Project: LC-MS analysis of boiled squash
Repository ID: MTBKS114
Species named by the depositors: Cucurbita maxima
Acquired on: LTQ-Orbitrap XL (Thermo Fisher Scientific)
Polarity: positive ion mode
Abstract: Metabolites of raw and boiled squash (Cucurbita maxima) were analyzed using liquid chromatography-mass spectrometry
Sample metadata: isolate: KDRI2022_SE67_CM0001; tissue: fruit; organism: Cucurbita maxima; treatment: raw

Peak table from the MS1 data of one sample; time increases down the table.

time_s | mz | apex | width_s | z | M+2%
7 | 158.003 | 1.1e6 | 26 | - | -
11 | 158.003 | 9.9e5 | 11 | - | -
11 | 132.004 | 8.3e5 | 9 | - | -
12 | 171.149 | 7.2e5 | 5 | - | -
16 | 171.149 | 6.5e5 | 11 | - | -
19 | 132.004 | 7.6e5 | 11 | - | -
30 | 132.004 | 7.1e5 | 30 | - | -
32 | 158.003 | 9.2e5 | 46 | - | -
33 | 195.088 | 1.0e6 | 30 | - | -
35 | 171.149 | 7.0e5 | 23 | - | -
71 | 195.088 | 1.1e6 | 50 | - | -
74 | 158.003 | 7.8e5 | 12 | - | -
78 | 171.149 | 7.1e5 | 25 | - | -
92 | 171.149 | 7.4e5 | 7 | - | -
114 | 171.149 | 7.3e5 | 22 | - | -
126 | 195.088 | 1.2e6 | 32 | - | -
130 | 171.149 | 7.3e5 | 7 | - | -
155 | 195.088 | 1.1e6 | 9 | - | -
155 | 171.149 | 7.6e5 | 36 | - | -
191 | 195.088 | 1.2e6 | 49 | - | -
198 | 171.149 | 7.5e5 | 31 | - | -
204 | 171.149 | 6.6e5 | 9 | - | -
215 | 171.149 | 7.2e5 | 16 | - | -
236 | 195.088 | 1.2e6 | 57 | - | -
238 | 171.149 | 7.0e5 | 19 | - | -
247 | 102.115 | 1.0e6 | 10 | - | -
248 | 132.150 | 2.0e6 | 12 | 1 | -
250 | 203.223 | 6.5e6 | 23 | 1 | -
252 | 102.115 | 1.1e6 | 13 | - | -
255 | 146.165 | 2.0e6 | 5 | - | -
260 | 146.165 | 2.9e6 | 8 | 1 | -
265 | 213.207 | 1.0e6 | 14 | 1 | -
277 | 110.009 | 1.0e7 | 5 | - | -
277 | 547.935 | 7.8e5 | 11 | 1 | -
278 | 156.014 | 1.8e6 | 6 | - | -
280 | 151.035 | 4.1e7 | 6 | 1 | 15
282 | 110.009 | 4.0e7 | 9 | - | -
282 | 112.006 | 4.3e6 | 6 | - | -
285 | 112.006 | 6.5e6 | 13 | - | -
285 | 167.013 | 2.6e6 | 9 | - | -
